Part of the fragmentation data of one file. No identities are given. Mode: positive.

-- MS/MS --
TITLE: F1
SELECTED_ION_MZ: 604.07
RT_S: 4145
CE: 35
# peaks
1. 367.46 : 1282
2. 416.29 : 3745
3. 458.80 : 1338
4. 484.31 : 3733
5. 485.41 : 10000
6. 488.07 : 1294
7. 529.49 : 1624
8. 530.99 : 1432
9. 546.28 : 1272
10. 559.74 : 3865
11. 560.64 : 1276
12. 583.90 : 1943
13. 585.46 : 4592
14. 586.38 : 5078
15. 587.27 : 1318
16. 588.35 : 3604
17. 589.22 : 3589
18. 590.02 : 1493
19. 591.65 : 2190
20. 592.79 : 2573
21. 594.36 : 3306
22. 595.17 : 5723

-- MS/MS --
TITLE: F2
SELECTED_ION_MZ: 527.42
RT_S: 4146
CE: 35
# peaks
1. 447.54 : 1501
2. 452.84 : 2377
3. 456.28 : 2153
4. 458.94 : 1713
5. 464.69 : 2250
6. 470.41 : 1486
7. 482.92 : 4597
8. 484.19 : 1691
9. 498.82 : 2494
10. 499.82 : 2087
11. 500.65 : 1879
12. 508.40 : 3982
13. 509.38 : 4524
14. 510.31 : 4592
15. 512.12 : 5581
16. 513.38 : 1781
17. 514.78 : 3223
18. 515.76 : 4204
19. 516.89 : 1508
20. 518.02 : 10000
21. 519.03 : 2219
22. 527.07 : 1777

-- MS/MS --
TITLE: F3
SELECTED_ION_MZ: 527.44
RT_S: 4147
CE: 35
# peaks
1. 335.78 : 6333
2. 340.26 : 5083
3. 341.24 : 3635
4. 388.29 : 2037
5. 447.15 : 4277
6. 455.01 : 2062
7. 455.98 : 2883
8. 465.13 : 1870
9. 468.69 : 2595
10. 482.58 : 2172
11. 484.27 : 5254
12. 506.76 : 2340
13. 507.67 : 2223
14. 508.82 : 3667
15. 509.62 : 9360
16. 510.64 : 3311
17. 511.67 : 3394
18. 512.59 : 6714
19. 515.44 : 10000
20. 516.31 : 3354
21. 517.10 : 3020
22. 518.01 : 6387

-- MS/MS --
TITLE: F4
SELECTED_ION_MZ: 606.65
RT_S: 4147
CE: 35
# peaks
1. 423.71 : 1552
2. 438.85 : 1294
3. 500.84 : 1627
4. 531.44 : 2397
5. 532.56 : 1652
6. 536.60 : 2208
7. 539.94 : 1458
8. 546.95 : 2759
9. 549.31 : 1780
10. 550.23 : 1454
11. 562.04 : 2390
12. 563.00 : 2539
13. 564.09 : 4177
14. 588.32 : 10000
15. 589.32 : 6821
16. 590.97 : 1873
17. 591.81 : 1332
18. 592.88 : 2233
19. 594.26 : 4783
20. 595.02 : 3757
21. 596.53 : 3955
22. 597.76 : 5264

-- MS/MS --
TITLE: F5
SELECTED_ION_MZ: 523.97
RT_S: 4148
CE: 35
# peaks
1. 381.39 : 2103
2. 408.72 : 2151
3. 410.24 : 2404
4. 450.42 : 2456
5. 451.54 : 2908
6. 455.27 : 2781
7. 459.47 : 1796
8. 479.06 : 2708
9. 480.05 : 3289
10. 481.25 : 2537
11. 497.67 : 1509
12. 505.25 : 5259
13. 506.12 : 7852
14. 507.44 : 4634
15. 508.29 : 5894
16. 509.24 : 2559
17. 511.76 : 10000
18. 513.10 : 2308
19. 514.09 : 2830
20. 514.80 : 2935
21. 515.49 : 2563
22. 523.76 : 1877

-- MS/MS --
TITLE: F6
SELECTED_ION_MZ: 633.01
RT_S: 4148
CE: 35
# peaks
1. 459.34 : 5249
2. 550.78 : 2483
3. 556.93 : 3687
4. 559.14 : 2578
5. 562.42 : 3201
6. 566.93 : 4526
7. 575.29 : 3154
8. 588.69 : 3633
9. 589.94 : 4343
10. 614.68 : 7339
11. 615.47 : 8926
12. 616.45 : 4189
13. 617.40 : 5571
14. 618.47 : 4568
15. 619.23 : 3232
16. 620.03 : 10000
17. 620.82 : 5039
18. 621.46 : 6392
19. 622.39 : 6504
20. 623.32 : 8354
21. 623.94 : 3450
22. 624.57 : 3042

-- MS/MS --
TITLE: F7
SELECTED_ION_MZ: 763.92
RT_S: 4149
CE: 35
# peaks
1. 354.17 : 2773
2. 422.33 : 1862
3. 440.26 : 2598
4. 467.24 : 1940
5. 468.37 : 1996
6. 485.32 : 4287
7. 502.38 : 3665
8. 521.84 : 3057
9. 579.02 : 3252
10. 635.56 : 3838
11. 670.11 : 2024
12. 679.01 : 6987
13. 688.48 : 6548
14. 719.40 : 1604
15. 745.10 : 4070
16. 746.04 : 3696
17. 746.84 : 5322
18. 748.00 : 1633
19. 748.86 : 10000
20. 751.54 : 3467
21. 753.75 : 1825
22. 754.65 : 2047

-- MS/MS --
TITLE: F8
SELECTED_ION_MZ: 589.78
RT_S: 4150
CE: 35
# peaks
1. 199.14 : 4057
2. 227.17 : 6893
3. 292.27 : 1631
4. 406.97 : 3594
5. 413.52 : 3688
6. 419.52 : 2105
7. 432.57 : 1938
8. 435.79 : 1704
9. 458.72 : 1935
10. 460.56 : 2067
11. 464.51 : 8564
12. 465.40 : 5362
13. 469.44 : 3469
14. 470.66 : 1776
15. 497.95 : 1883
16. 520.91 : 7182
17. 521.56 : 2756
18. 525.46 : 1869
19. 545.18 : 2241
20. 546.04 : 10000
21. 583.44 : 2436
22. 584.42 : 2985

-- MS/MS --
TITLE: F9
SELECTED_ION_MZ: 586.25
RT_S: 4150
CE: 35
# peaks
1. 199.00 : 8334
2. 227.16 : 9603
3. 239.10 : 2710
4. 398.18 : 1964
5. 399.93 : 4350
6. 412.48 : 1909
7. 426.56 : 1605
8. 435.77 : 4697
9. 457.46 : 5329
10. 460.11 : 2603
11. 465.42 : 5716
12. 469.33 : 2233
13. 474.20 : 2611
14. 492.49 : 1713
15. 513.82 : 2695
16. 542.03 : 7061
17. 568.63 : 10000
18. 569.70 : 2101
19. 573.83 : 2495
20. 574.70 : 2309
21. 576.56 : 2547
22. 579.58 : 2348

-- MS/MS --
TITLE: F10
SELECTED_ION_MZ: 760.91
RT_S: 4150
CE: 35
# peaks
1. 591.35 : 3105
2. 619.00 : 2131
3. 674.55 : 2180
4. 677.51 : 2343
5. 685.82 : 2203
6. 689.59 : 3931
7. 691.55 : 2462
8. 692.72 : 2277
9. 694.04 : 2455
10. 695.02 : 3647
11. 696.83 : 8364
12. 700.14 : 4524
13. 716.84 : 5527
14. 718.55 : 7622
15. 742.49 : 10000
16. 743.46 : 7856
17. 744.69 : 4561
18. 746.05 : 5991
19. 746.91 : 2974
20. 748.70 : 6685
21. 749.61 : 4268
22. 752.23 : 7944

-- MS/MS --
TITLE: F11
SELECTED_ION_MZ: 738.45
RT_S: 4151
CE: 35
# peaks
1. 397.24 : 1268
2. 403.35 : 4619
3. 484.30 : 4849
4. 516.54 : 1740
5. 552.32 : 1467
6. 560.73 : 2444
7. 589.31 : 1617
8. 597.17 : 2266
9. 614.86 : 1404
10. 623.61 : 2271
11. 646.97 : 1382
12. 662.10 : 2396
13. 663.52 : 4304
14. 665.95 : 2463
15. 671.16 : 6035
16. 672.19 : 1526
17. 679.99 : 1473
18. 694.86 : 1410
19. 719.99 : 3252
20. 720.91 : 2271
21. 725.62 : 5059
22. 726.42 : 10000

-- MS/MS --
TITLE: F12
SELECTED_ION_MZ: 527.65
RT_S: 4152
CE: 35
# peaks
1. 322.13 : 2024
2. 335.70 : 2261
3. 340.35 : 3218
4. 341.33 : 3220
5. 373.97 : 1725
6. 437.67 : 1663
7. 447.08 : 5176
8. 453.04 : 1915
9. 455.62 : 3545
10. 459.68 : 2314
11. 460.97 : 4795
12. 484.34 : 8491
13. 509.13 : 3132
14. 509.77 : 1858
15. 510.61 : 2944
16. 511.52 : 2346
17. 512.38 : 10000
18. 513.11 : 4988
19. 515.18 : 1967
20. 516.05 : 7285
21. 517.61 : 3936
22. 518.50 : 2377

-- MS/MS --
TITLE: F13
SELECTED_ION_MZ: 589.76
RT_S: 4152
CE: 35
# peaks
1. 199.11 : 4014
2. 227.03 : 5527
3. 406.78 : 3430
4. 407.56 : 1771
5. 413.59 : 2996
6. 435.66 : 1519
7. 453.20 : 2065
8. 458.83 : 1669
9. 460.61 : 2117
10. 464.49 : 9365
11. 465.30 : 4536
12. 469.38 : 2256
13. 470.21 : 2795
14. 474.25 : 2047
15. 497.79 : 1554
16. 521.07 : 10000
17. 544.77 : 1935
18. 545.77 : 8789
19. 546.59 : 2864
20. 583.64 : 1741
21. 584.54 : 4119
22. 590.13 : 9199

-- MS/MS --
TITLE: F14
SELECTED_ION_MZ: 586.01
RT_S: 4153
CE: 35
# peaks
1. 198.97 : 548
2. 227.01 : 1086
3. 369.14 : 464
4. 371.20 : 498
5. 454.49 : 439
6. 465.47 : 1010
7. 471.65 : 558
8. 493.33 : 511
9. 496.57 : 436
10. 508.49 : 877
11. 523.43 : 558
12. 526.49 : 817
13. 542.42 : 1765
14. 543.16 : 1289
15. 565.57 : 440
16. 568.35 : 10000
17. 570.71 : 1458
18. 573.67 : 1038
19. 574.44 : 597
20. 576.60 : 1638
21. 577.38 : 576
22. 578.55 : 477

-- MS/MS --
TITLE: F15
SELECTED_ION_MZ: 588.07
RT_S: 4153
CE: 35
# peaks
1. 511.60 : 1226
2. 517.47 : 2000
3. 521.16 : 1310
4. 523.70 : 2452
5. 525.00 : 1422
6. 528.59 : 2964
7. 529.83 : 1802
8. 543.63 : 3562
9. 544.87 : 1731
10. 545.48 : 2100
11. 546.72 : 1752
12. 567.59 : 1816
13. 569.68 : 3181
14. 570.53 : 3718
15. 571.33 : 2673
16. 572.50 : 1782
17. 573.33 : 1552
18. 575.26 : 3521
19. 576.33 : 6118
20. 577.08 : 3223
21. 578.65 : 10000
22. 579.55 : 1929

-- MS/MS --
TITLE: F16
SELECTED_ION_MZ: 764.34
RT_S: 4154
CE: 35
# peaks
1. 260.28 : 2378
2. 325.29 : 3291
3. 353.25 : 4133
4. 354.16 : 4956
5. 388.36 : 2391
6. 422.25 : 5615
7. 450.30 : 4963
8. 467.24 : 7656
9. 468.32 : 5112
10. 475.42 : 10000
11. 485.36 : 4829
12. 502.43 : 3982
13. 508.36 : 3057
14. 513.35 : 8467
15. 565.47 : 2505
16. 579.17 : 3789
17. 635.46 : 2158
18. 670.50 : 3293
19. 679.18 : 9785
20. 688.45 : 4573
21. 746.85 : 6406
22. 749.08 : 2471

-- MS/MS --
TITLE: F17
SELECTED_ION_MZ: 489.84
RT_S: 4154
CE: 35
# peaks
1. 220.93 : 526
2. 229.53 : 730
3. 251.53 : 1008
4. 273.54 : 1191
5. 295.55 : 1070
6. 317.42 : 410
7. 338.92 : 439
8. 339.65 : 514
9. 349.33 : 569
10. 427.53 : 448
11. 428.17 : 666
12. 471.43 : 1395
13. 472.44 : 10000
14. 473.58 : 581
15. 474.66 : 524
16. 477.98 : 472
17. 479.14 : 419
18. 480.81 : 9829

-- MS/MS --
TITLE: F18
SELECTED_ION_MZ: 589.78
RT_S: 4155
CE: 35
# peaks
1. 199.08 : 3340
2. 227.05 : 5996
3. 239.17 : 1603
4. 407.08 : 4548
5. 413.51 : 4050
6. 432.56 : 2125
7. 452.96 : 1569
8. 460.86 : 1455
9. 464.35 : 5547
10. 465.19 : 7588
11. 466.27 : 1414
12. 469.41 : 2598
13. 470.45 : 1523
14. 498.07 : 2693
15. 502.37 : 1699
16. 520.93 : 5391
17. 521.57 : 3005
18. 545.60 : 10000
19. 546.59 : 2966
20. 583.81 : 3062
21. 584.51 : 1920
22. 590.12 : 9897

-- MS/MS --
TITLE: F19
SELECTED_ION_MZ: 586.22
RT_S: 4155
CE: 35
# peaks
1. 199.16 : 3330
2. 227.13 : 4106
3. 399.79 : 3232
4. 404.03 : 1552
5. 457.46 : 2253
6. 460.32 : 1322
7. 465.45 : 4214
8. 469.32 : 1461
9. 511.81 : 1411
10. 513.97 : 1678
11. 523.79 : 1644
12. 541.41 : 1980
13. 542.15 : 3533
14. 567.50 : 1199
15. 568.51 : 10000
16. 569.62 : 2030
17. 570.52 : 3767
18. 571.52 : 2482
19. 574.41 : 2942
20. 575.18 : 1506
21. 576.26 : 2766
22. 577.25 : 1190

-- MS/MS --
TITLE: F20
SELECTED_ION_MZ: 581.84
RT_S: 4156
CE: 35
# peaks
1. 394.27 : 2576
2. 395.32 : 5156
3. 476.66 : 2340
4. 507.53 : 3508
5. 508.43 : 2922
6. 511.16 : 2739
7. 512.06 : 2495
8. 515.71 : 2522
9. 524.56 : 2981
10. 536.65 : 2484
11. 537.67 : 3284
12. 561.53 : 4143
13. 563.42 : 7295
14. 564.45 : 9609
15. 566.08 : 2788
16. 566.94 : 6357
17. 569.15 : 3689
18. 569.79 : 8101
19. 570.61 : 5244
20. 571.37 : 6392
21. 572.57 : 10000
22. 573.31 : 4690

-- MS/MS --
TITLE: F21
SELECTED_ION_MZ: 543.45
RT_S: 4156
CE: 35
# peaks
1. 428.98 : 861
2. 469.49 : 1437
3. 475.60 : 1266
4. 480.70 : 1860
5. 485.25 : 987
6. 486.80 : 922
7. 498.71 : 1841
8. 500.14 : 10000
9. 516.16 : 941
10. 523.08 : 1294
11. 524.07 : 1584
12. 524.85 : 1526
13. 525.52 : 3865
14. 526.29 : 1699
15. 527.20 : 3083
16. 528.25 : 4233
17. 529.48 : 1248
18. 531.23 : 6475
19. 531.96 : 3328
20. 532.85 : 3057
21. 533.62 : 3103
22. 534.75 : 1803

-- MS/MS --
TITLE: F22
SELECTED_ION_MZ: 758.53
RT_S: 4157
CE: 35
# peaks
1. 457.42 : 1224
2. 468.45 : 1520
3. 475.34 : 4106
4. 476.30 : 1200
5. 484.68 : 1465
6. 485.43 : 1597
7. 572.56 : 2383
8. 573.49 : 1616
9. 581.66 : 1823
10. 629.92 : 3108
11. 672.87 : 6836
12. 673.60 : 3416
13. 676.66 : 1461
14. 677.42 : 1237
15. 685.79 : 2463
16. 696.24 : 1382
17. 713.74 : 1575
18. 740.37 : 8438
19. 743.13 : 3123
20. 743.83 : 1204
21. 745.56 : 2688
22. 749.24 : 10000

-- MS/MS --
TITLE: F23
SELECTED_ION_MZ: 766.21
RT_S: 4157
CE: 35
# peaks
1. 325.14 : 3760
2. 353.01 : 3987
3. 354.19 : 5771
4. 422.29 : 3035
5. 450.22 : 3232
6. 451.30 : 2883
7. 467.25 : 4670
8. 468.25 : 6030
9. 469.30 : 2484
10. 475.36 : 10000
11. 476.43 : 4922
12. 477.29 : 3054
13. 497.07 : 2451
14. 508.66 : 3706
15. 509.47 : 3022
16. 513.25 : 7529
17. 514.22 : 5371
18. 515.27 : 2917
19. 622.71 : 2539
20. 748.29 : 7905
21. 756.48 : 2522
22. 757.13 : 2422

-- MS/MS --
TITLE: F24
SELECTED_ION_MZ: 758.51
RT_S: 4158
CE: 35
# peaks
1. 440.31 : 1343
2. 467.22 : 1534
3. 468.18 : 1600
4. 475.41 : 4082
5. 476.57 : 1321
6. 485.36 : 2102
7. 618.53 : 1437
8. 629.48 : 2507
9. 651.42 : 1328
10. 673.16 : 8486
11. 678.06 : 2590
12. 691.31 : 1674
13. 695.62 : 1893
14. 697.21 : 1293
15. 715.02 : 1655
16. 739.84 : 2244
17. 740.60 : 7036
18. 742.38 : 1880
19. 743.54 : 1410
20. 746.22 : 2532
21. 748.89 : 10000
22. 749.81 : 1379

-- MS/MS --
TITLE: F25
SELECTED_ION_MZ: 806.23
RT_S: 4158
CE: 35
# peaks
1. 357.30 : 10000
2. 367.22 : 1555
3. 385.36 : 838
4. 395.21 : 1902
5. 412.39 : 865
6. 413.33 : 1005
7. 470.49 : 5410
8. 545.39 : 886
9. 555.34 : 1917
10. 569.37 : 1146
11. 573.34 : 1818
12. 599.93 : 7310
13. 600.55 : 1376
14. 684.93 : 1580
15. 711.92 : 1151
16. 741.46 : 1340
17. 742.70 : 1400
18. 787.92 : 3015
19. 788.75 : 2507
20. 790.75 : 1653
21. 796.62 : 966
22. 797.33 : 1230

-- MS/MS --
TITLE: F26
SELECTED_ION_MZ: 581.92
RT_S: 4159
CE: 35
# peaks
1. 394.26 : 2664
2. 395.27 : 4543
3. 489.39 : 1913
4. 493.51 : 2413
5. 506.52 : 2228
6. 507.68 : 2081
7. 508.48 : 4897
8. 510.13 : 2578
9. 519.96 : 2013
10. 520.97 : 1799
11. 521.65 : 1819
12. 537.21 : 6704
13. 538.90 : 6860
14. 563.36 : 9268
15. 564.23 : 7817
16. 565.42 : 7803
17. 566.10 : 1803
18. 566.95 : 2671
19. 569.55 : 3152
20. 570.46 : 4126
21. 572.86 : 10000
22. 573.75 : 2068

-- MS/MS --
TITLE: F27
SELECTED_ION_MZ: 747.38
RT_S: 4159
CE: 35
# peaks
1. 488.18 : 1864
2. 495.96 : 1841
3. 560.72 : 1705
4. 569.43 : 2759
5. 619.84 : 2512
6. 632.66 : 1907
7. 641.94 : 2905
8. 661.38 : 1632
9. 671.55 : 7686
10. 678.93 : 1921
11. 681.51 : 4573
12. 687.23 : 2671
13. 688.61 : 5386
14. 705.37 : 1995
15. 729.27 : 7217
16. 730.23 : 5835
17. 731.63 : 2812
18. 733.10 : 3174
19. 735.24 : 10000
20. 735.86 : 1642
21. 738.33 : 4141
22. 739.48 : 2271

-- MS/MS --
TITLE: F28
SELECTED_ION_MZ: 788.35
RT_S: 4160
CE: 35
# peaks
1. 353.27 : 2568
2. 354.21 : 1605
3. 371.31 : 1011
4. 422.37 : 1231
5. 440.36 : 1281
6. 457.32 : 939
7. 467.33 : 2581
8. 468.33 : 2396
9. 475.51 : 5303
10. 476.39 : 958
11. 485.39 : 3618
12. 545.74 : 3176
13. 602.65 : 4827
14. 659.17 : 2559
15. 661.52 : 4500
16. 662.48 : 1209
17. 693.88 : 1783
18. 702.81 : 10000
19. 769.97 : 7271
20. 770.74 : 3433
21. 772.67 : 1438
22. 778.71 : 1261

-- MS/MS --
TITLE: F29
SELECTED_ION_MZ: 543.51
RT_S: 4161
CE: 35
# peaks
1. 371.17 : 704
2. 420.25 : 1272
3. 421.30 : 1057
4. 469.66 : 1743
5. 475.54 : 1639
6. 476.55 : 1093
7. 477.66 : 736
8. 481.07 : 720
9. 483.64 : 858
10. 484.55 : 961
11. 485.43 : 936
12. 498.79 : 940
13. 500.27 : 10000
14. 501.52 : 789
15. 523.40 : 1536
16. 525.52 : 781
17. 526.56 : 1761
18. 527.75 : 2559
19. 528.52 : 1404
20. 531.69 : 3608
21. 532.32 : 2346
22. 533.54 : 4070

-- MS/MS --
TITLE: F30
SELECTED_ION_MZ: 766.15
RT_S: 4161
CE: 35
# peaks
1. 325.16 : 3865
2. 353.14 : 4734
3. 354.31 : 5742
4. 355.25 : 3105
5. 422.28 : 3772
6. 450.34 : 3384
7. 451.35 : 2786
8. 467.16 : 6382
9. 468.23 : 5903
10. 469.17 : 2793
11. 475.37 : 10000
12. 476.47 : 8403
13. 477.43 : 3025
14. 496.28 : 3213
15. 508.71 : 3376
16. 509.56 : 4258
17. 513.36 : 7109
18. 514.29 : 7119
19. 515.34 : 4336
20. 622.87 : 2964
21. 748.14 : 8916
22. 756.68 : 2627
